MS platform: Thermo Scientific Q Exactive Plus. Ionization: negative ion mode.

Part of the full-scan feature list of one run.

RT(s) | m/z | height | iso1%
363 | 131.066 | 1.3e5 | -
363 | 492.203 | 1.3e5 | 21
364 | 463.136 | 4.0e5 | 20
364 | 532.220 | 1.7e5 | 26
364 | 485.157 | 7.7e4 | 26
364 | 193.051 | 7.0e4 | -
365 | 203.129 | 1.1e5 | -
366 | 397.172 | 6.8e5 | 17
366 | 405.207 | 1.2e5 | 23
367 | 486.257 | 7.5e4 | 22
367 | 241.120 | 9.7e4 | 13
367 | 131.076 | 1.8e5 | -
367 | 285.132 | 1.2e5 | 18
367 | 281.140 | 7.9e4 | -
368 | 563.141 | 1.3e5 | 30
368 | 263.150 | 8.6e4 | 14
368 | 227.129 | 2.5e5 | 14
368 | 131.066 | 2.0e5 | -
368 | 217.108 | 1.2e5 | -
368 | 269.103 | 8.8e4 | -
368 | 461.186 | 7.5e4 | 33
369 | 420.203 | 2.1e5 | 23
369 | 466.209 | 1.1e5 | 28
370 | 163.040 | 2.4e5 | -
370 | 160.041 | 1.3e5 | -
370 | 209.082 | 7.6e4 | -
371 | 519.266 | 1.3e5 | 23
371 | 596.305 | 8.2e4 | 30
371 | 473.224 | 2.3e5 | 24
372 | 352.068 | 2.9e5 | 17
372 | 300.136 | 3.5e5 | 18
372 | 271.061 | 2.1e5 | 17
372 | 685.087 | 1.2e5 | 29
372 | 280.086 | 9.6e4 | -
372 | 277.156 | 9.5e4 | -
372 | 357.060 | 9.1e4 | 22
372 | 494.933 | 7.1e4 | -
373 | 395.007 | 9.0e5 | 12
373 | 430.984 | 8.3e5 | 12
373 | 480.024 | 6.3e5 | 16
373 | 509.000 | 4.2e5 | 13
373 | 399.001 | 2.4e5 | 13
373 | 484.017 | 1.8e5 | 33
373 | 829.020 | 1.2e5 | 21
373 | 487.036 | 1.2e5 | 14
373 | 512.994 | 1.1e5 | 16
373 | 436.975 | 1.0e5 | -
373 | 793.042 | 1.0e5 | 32
373 | 485.039 | 9.3e4 | 21
373 | 856.064 | 8.8e4 | -
373 | 839.073 | 8.5e4 | -
373 | 455.987 | 7.8e4 | -
373 | 841.071 | 7.8e4 | 26
373 | 496.929 | 7.3e4 | -
374 | 531.080 | 4.4e5 | 22
374 | 101.024 | 2.7e5 | -
374 | 299.150 | 2.6e5 | 14
374 | 221.046 | 2.4e5 | 14
374 | 323.135 | 1.2e5 | -
374 | 583.022 | 1.0e5 | 21
374 | 239.093 | 7.3e4 | -
374 | 85.066 | 5.1e5 | 6
374 | 263.150 | 1.6e5 | -
374 | 239.004 | 9.0e4 | -
374 | 275.994 | 8.4e4 | -
375 | 112.986 | 7.5e5 | -
375 | 192.067 | 6.5e5 | 11
375 | 199.059 | 4.4e5 | 8
375 | 216.049 | 2.2e5 | -
375 | 285.132 | 2.1e5 | 14
375 | 230.996 | 1.5e5 | -
375 | 353.182 | 1.3e5 | 24
375 | 363.145 | 2.8e5 | 18
375 | 426.141 | 8.0e4 | -
376 | 172.098 | 3.0e5 | 8
377 | 215.093 | 8.8e4 | 11
377 | 586.162 | 9.9e4 | 29
377 | 323.063 | 7.2e4 | -
379 | 490.215 | 1.4e5 | 21
379 | 495.207 | 8.1e4 | 25
380 | 146.966 | 3.4e5 | -
380 | 321.146 | 2.1e5 | 19
380 | 333.062 | 2.0e5 | 17
380 | 201.114 | 1.5e5 | 12
380 | 472.061 | 9.0e4 | 20
380 | 199.098 | 8.0e4 | 10
380 | 377.136 | 5.0e5 | 19
381 | 563.141 | 2.3e5 | 26
381 | 652.793 | 1.7e5 | 75
382 | 146.966 | 4.4e5 | -
382 | 435.262 | 3.1e5 | 25
382 | 389.256 | 8.1e4 | 22
382 | 257.166 | 7.4e4 | -
383 | 447.094 | 1.8e5 | 22
383 | 182.083 | 1.5e5 | 11
383 | 146.061 | 1.0e5 | -
383 | 586.162 | 9.2e4 | 27
384 | 275.020 | 4.1e5 | 14
384 | 171.067 | 2.3e5 | 8
384 | 127.077 | 1.9e5 | 6
384 | 230.140 | 1.7e5 | 11
384 | 305.031 | 7.1e4 | -
386 | 271.985 | 8.7e4 | -
386 | 319.130 | 9.3e4 | 18
386 | 393.156 | 7.4e4 | 31
387 | 344.151 | 8.4e5 | 21
387 | 441.198 | 4.9e5 | 19
387 | 390.156 | 1.0e5 | 27
387 | 407.146 | 8.5e4 | 24
387 | 146.966 | 4.7e5 | -
387 | 449.277 | 2.2e5 | 28
387 | 563.292 | 1.1e5 | -
388 | 427.234 | 1.3e5 | 24
389 | 280.032 | 4.1e5 | 9
389 | 517.251 | 3.7e5 | 24
390 | 146.966 | 5.1e5 | -
390 | 583.347 | 8.3e4 | 32
390 | 357.215 | 7.1e4 | -
391 | 426.055 | 4.0e5 | 15
391 | 420.203 | 4.0e5 | 23
391 | 435.262 | 3.2e5 | 24
391 | 466.209 | 1.1e5 | 25
391 | 389.256 | 1.0e5 | 23
391 | 257.166 | 8.0e4 | -
392 | 201.114 | 1.4e5 | 12
392 | 172.098 | 9.0e5 | 9
392 | 239.093 | 4.8e5 | 13
392 | 307.079 | 2.4e5 | 9
392 | 531.230 | 7.4e4 | 23
393 | 510.089 | 1.1e5 | 27
393 | 447.094 | 9.5e4 | 24
393 | 179.035 | 8.5e4 | -
394 | 115.076 | 6.9e5 | 6
394 | 244.044 | 1.6e5 | -
394 | 227.054 | 1.5e5 | 7
394 | 288.109 | 9.1e4 | 14
394 | 141.056 | 7.3e4 | -
394 | 330.204 | 1.4e5 | 17
395 | 397.208 | 9.5e4 | 18
396 | 424.108 | 2.9e5 | 22
396 | 403.272 | 7.7e4 | 18
396 | 163.044 | 7.1e4 | -
396 | 163.040 | 2.9e5 | -
396 | 449.277 | 2.2e5 | 27
396 | 300.193 | 8.9e4 | 14
397 | 247.119 | 2.6e5 | 12
397 | 534.241 | 1.6e5 | 23
397 | 539.233 | 7.6e4 | 23
397 | 698.337 | 7.5e4 | 33
398 | 189.077 | 2.6e5 | 8
399 | 146.966 | 5.2e5 | -
399 | 403.209 | 1.1e5 | 16
399 | 367.161 | 1.6e5 | 17
400 | 522.167 | 1.3e5 | 23
400 | 277.033 | 8.0e4 | 15
401 | 419.156 | 1.7e5 | 19
401 | 285.171 | 2.9e5 | 17
402 | 607.319 | 9.3e4 | 31
402 | 332.162 | 3.0e5 | 18
403 | 247.155 | 5.5e5 | 12
403 | 277.156 | 2.3e5 | 16
403 | 357.215 | 9.0e4 | 16
403 | 175.098 | 6.0e5 | 7
403 | 152.072 | 9.2e4 | 12
404 | 331.122 | 2.3e5 | 15
404 | 485.224 | 4.6e5 | 24
404 | 335.208 | 7.7e4 | 20
405 | 146.966 | 5.4e5 | -
406 | 561.277 | 5.5e5 | 27
406 | 547.297 | 1.5e5 | 28
406 | 564.287 | 8.7e4 | 26
406 | 330.204 | 8.3e4 | 13
406 | 419.156 | 1.2e5 | -
407 | 209.082 | 3.6e5 | 13
407 | 164.044 | 3.3e5 | -
407 | 326.136 | 7.6e4 | -
408 | 217.108 | 2.0e5 | 10
408 | 585.326 | 2.0e5 | 35
408 | 206.082 | 9.8e4 | 15
409 | 253.072 | 1.2e5 | -
409 | 389.146 | 1.0e5 | 17
410 | 146.966 | 5.2e5 | -
410 | 245.140 | 2.2e5 | 12
410 | 183.139 | 1.1e5 | 12
410 | 575.256 | 8.8e4 | 23
410 | 333.135 | 1.8e5 | 18
410 | 205.051 | 1.1e5 | 14
410 | 396.130 | 7.3e4 | 22
410 | 262.070 | 7.3e4 | 21
410 | 300.193 | 9.1e4 | -
411 | 314.209 | 9.6e4 | 15
411 | 228.034 | 7.9e4 | 11
412 | 101.025 | 2.3e5 | -
412 | 202.109 | 3.8e5 | 9
413 | 227.129 | 2.7e5 | 15
413 | 578.267 | 1.8e5 | 26
413 | 583.259 | 7.4e4 | 19
414 | 384.141 | 3.6e5 | 19
414 | 367.151 | 3.2e5 | 19
414 | 277.156 | 2.1e5 | 18
414 | 389.133 | 1.0e5 | 21
414 | 487.209 | 7.6e4 | 26
415 | 259.145 | 2.5e5 | 14
415 | 303.135 | 1.0e5 | 18
415 | 136.077 | 8.2e4 | -
415 | 447.262 | 1.4e5 | 25
416 | 651.345 | 1.0e5 | 31
417 | 247.119 | 7.8e4 | 11
418 | 522.141 | 6.1e5 | 24
418 | 261.135 | 1.3e5 | 13
418 | 433.078 | 1.1e5 | 22
418 | 358.043 | 7.4e4 | -
418 | 456.217 | 3.2e5 | 26
419 | 473.171 | 1.3e5 | 22
419 | 499.086 | 2.5e5 | 25
419 | 516.115 | 1.9e5 | 25
419 | 863.255 | 1.3e5 | 46
419 | 241.072 | 9.1e4 | -
419 | 516.076 | 7.5e4 | 24
420 | 591.323 | 4.5e5 | 29
420 | 597.164 | 1.8e5 | 30
420 | 322.021 | 1.5e5 | 15
420 | 608.313 | 1.5e5 | 31
421 | 119.050 | 7.2e5 | 8
421 | 605.303 | 6.7e5 | 28
421 | 529.250 | 4.9e5 | 22
421 | 331.119 | 2.4e5 | 18
421 | 251.056 | 1.2e5 | -
421 | 619.143 | 9.9e4 | 38
421 | 146.966 | 5.1e5 | -
421 | 233.043 | 5.0e5 | 11
421 | 250.033 | 3.5e5 | 10
421 | 353.101 | 2.0e5 | 17
421 | 411.187 | 1.5e5 | 21
421 | 264.981 | 1.3e5 | 9
422 | 225.077 | 1.3e5 | -
422 | 461.185 | 1.4e5 | 29
423 | 263.078 | 8.4e4 | 24
423 | 447.262 | 1.5e5 | 27
424 | 387.109 | 7.5e4 | 19
425 | 619.282 | 9.0e4 | 33
425 | 225.114 | 9.0e4 | 14
425 | 300.999 | 1.1e5 | 16
425 | 209.082 | 1.0e5 | 12
426 | 211.062 | 5.6e5 | 11
426 | 121.066 | 3.9e5 | 7
426 | 597.147 | 9.8e4 | 28
427 | 197.093 | 1.6e5 | 9
427 | 283.155 | 1.5e5 | 18
428 | 622.293 | 1.6e5 | 26
428 | 206.083 | 5.2e5 | 12
428 | 574.280 | 1.1e5 | -
428 | 695.371 | 8.1e4 | 37
430 | 203.129 | 7.1e4 | -
430 | 433.078 | 1.8e5 | 24
431 | 361.130 | 7.5e4 | 20
431 | 624.182 | 1.0e5 | 31
432 | 390.069 | 4.3e5 | 16
432 | 573.277 | 3.8e5 | -
433 | 635.350 | 7.6e5 | 29
433 | 431.222 | 6.9e5 | 22
433 | 652.340 | 2.9e5 | 30
433 | 288.128 | 1.3e5 | 17
433 | 387.233 | 8.0e4 | 24
433 | 185.082 | 7.4e4 | -
433 | 494.218 | 7.1e4 | 21
433 | 146.966 | 6.0e5 | -
434 | 649.329 | 7.4e5 | 30
434 | 253.072 | 6.1e5 | 13
435 | 164.036 | 2.1e5 | 8
435 | 794.932 | 7.9e4 | 86
436 | 468.247 | 6.4e5 | 22
436 | 531.243 | 1.5e5 | 25
436 | 218.086 | 1.3e5 | 10
436 | 186.114 | 1.1e5 | 9
438 | 427.234 | 7.9e4 | 25
439 | 333.098 | 2.7e5 | 17
439 | 211.061 | 1.6e5 | 11
439 | 663.308 | 1.1e5 | 34
439 | 305.151 | 3.2e5 | 17
439 | 171.066 | 2.1e5 | 8
440 | 246.075 | 4.7e5 | 24
440 | 537.198 | 2.1e5 | 27
440 | 455.214 | 1.4e5 | 31
440 | 505.140 | 7.7e4 | 24
441 | 666.319 | 1.6e5 | 33
441 | 361.224 | 1.6e5 | 20
441 | 739.397 | 7.1e4 | 32
441 | 248.093 | 7.6e4 | 15
442 | 217.108 | 3.0e5 | 11
444 | 186.114 | 1.3e5 | 7
444 | 146.966 | 5.5e5 | -
444 | 385.093 | 2.3e5 | 22
444 | 229.145 | 8.8e4 | 11
445 | 236.093 | 2.1e5 | 13
445 | 617.303 | 3.4e5 | 29
445 | 696.366 | 3.0e5 | 29
446 | 193.000 | 8.1e5 | 6
446 | 693.355 | 6.9e5 | 33
446 | 551.214 | 1.0e5 | 25
448 | 165.019 | 7.7e4 | -
448 | 255.088 | 8.9e4 | -
448 | 477.228 | 8.2e4 | 26
449 | 272.054 | 3.4e5 | 15
449 | 289.044 | 2.2e5 | 12
449 | 409.141 | 1.7e5 | -
449 | 347.150 | 1.4e5 | 24
449 | 158.061 | 8.4e4 | -
449 | 410.145 | 8.3e4 | 13
450 | 321.095 | 1.6e5 | 14
450 | 370.046 | 9.5e4 | 14
451 | 286.112 | 2.0e5 | 16
451 | 271.155 | 1.7e5 | 17
452 | 707.335 | 9.8e4 | 32
452 | 245.093 | 1.7e5 | 13
452 | 263.150 | 1.2e5 | 15
453 | 710.345 | 1.3e5 | 32
453 | 267.051 | 4.5e5 | 13
453 | 317.114 | 2.2e5 | 18
453 | 209.046 | 1.6e5 | 11
453 | 364.188 | 9.3e4 | 17
454 | 305.151 | 6.7e5 | 17
454 | 392.184 | 7.2e4 | 20
455 | 286.166 | 7.9e4 | 18
456 | 361.130 | 3.9e5 | 22
456 | 193.051 | 1.4e5 | 10
456 | 146.966 | 6.4e5 | -
456 | 241.899 | 1.5e5 | -
457 | 740.392 | 3.0e5 | 33
457 | 499.240 | 1.5e5 | 22
457 | 216.877 | 9.1e4 | -
457 | 80.380 | 7.0e4 | -
457 | 197.082 | 5.0e5 | 11
457 | 197.808 | 9.9e4 | -
457 | 199.098 | 7.6e4 | 13
457 | 195.811 | 7.5e4 | -
458 | 737.382 | 6.6e5 | 34
458 | 661.329 | 3.2e5 | 29
458 | 186.114 | 2.4e5 | 10
459 | 389.152 | 9.3e4 | 35
460 | 447.206 | 3.2e5 | 25
460 | 599.342 | 7.1e4 | 30
461 | 427.234 | 3.7e5 | 25
461 | 146.966 | 6.1e5 | -
461 | 289.166 | 1.1e5 | 16
461 | 444.224 | 9.5e4 | 17
462 | 297.098 | 6.1e5 | 14
462 | 636.373 | 1.1e5 | 33
462 | 455.169 | 1.4e5 | 21
462 | 364.188 | 1.0e5 | 16
463 | 393.156 | 8.7e4 | 18
463 | 262.070 | 1.7e5 | 24
463 | 751.383 | 1.1e5 | 32
464 | 754.394 | 1.2e5 | 30
464 | 324.120 | 1.0e5 | 15
465 | 335.162 | 4.7e5 | 17
465 | 390.204 | 1.1e5 | 21
465 | 303.135 | 7.7e4 | 17
465 | 385.093 | 2.3e5 | 23
466 | 160.041 | 7.4e4 | -
467 | 151.077 | 7.7e5 | 9
467 | 146.966 | 5.8e5 | -
467 | 195.067 | 3.5e5 | 10
467 | 784.442 | 2.7e5 | 33
467 | 85.272 | 7.9e4 | -
467 | 217.048 | 7.6e4 | -
468 | 455.169 | 1.2e5 | 22
469 | 781.431 | 6.0e5 | 35
469 | 319.130 | 3.8e5 | 17
469 | 705.355 | 2.7e5 | 35
469 | 416.139 | 9.7e4 | 19
469 | 525.235 | 7.7e4 | 27
469 | 259.145 | 7.5e4 | 14
469 | 333.135 | 7.5e4 | 25
470 | 310.130 | 2.7e5 | 15
470 | 485.171 | 1.8e5 | 22
470 | 120.013 | 1.2e5 | -
470 | 444.158 | 1.1e5 | 19
471 | 146.966 | 5.7e5 | -
471 | 343.140 | 3.3e5 | 19
471 | 286.112 | 2.6e5 | 14
472 | 209.082 | 5.5e5 | 10
472 | 503.280 | 2.8e5 | 30
472 | 543.266 | 1.4e5 | 26
472 | 257.166 | 8.3e4 | 20
473 | 347.114 | 1.9e5 | 19
473 | 367.213 | 4.0e5 | 22
473 | 445.190 | 1.5e5 | 27
474 | 390.204 | 1.1e5 | 19
474 | 209.046 | 5.1e5 | 11
474 | 311.078 | 1.3e5 | 17
474 | 289.166 | 1.1e5 | 17
474 | 798.421 | 9.6e4 | -
474 | 795.410 | 8.7e4 | 40
474 | 81.714 | 7.8e4 | -
475 | 492.193 | 1.7e5 | 25
475 | 231.124 | 3.1e5 | 11
476 | 567.315 | 4.1e5 | 28
476 | 317.115 | 1.1e5 | 20
476 | 630.311 | 8.0e4 | 41
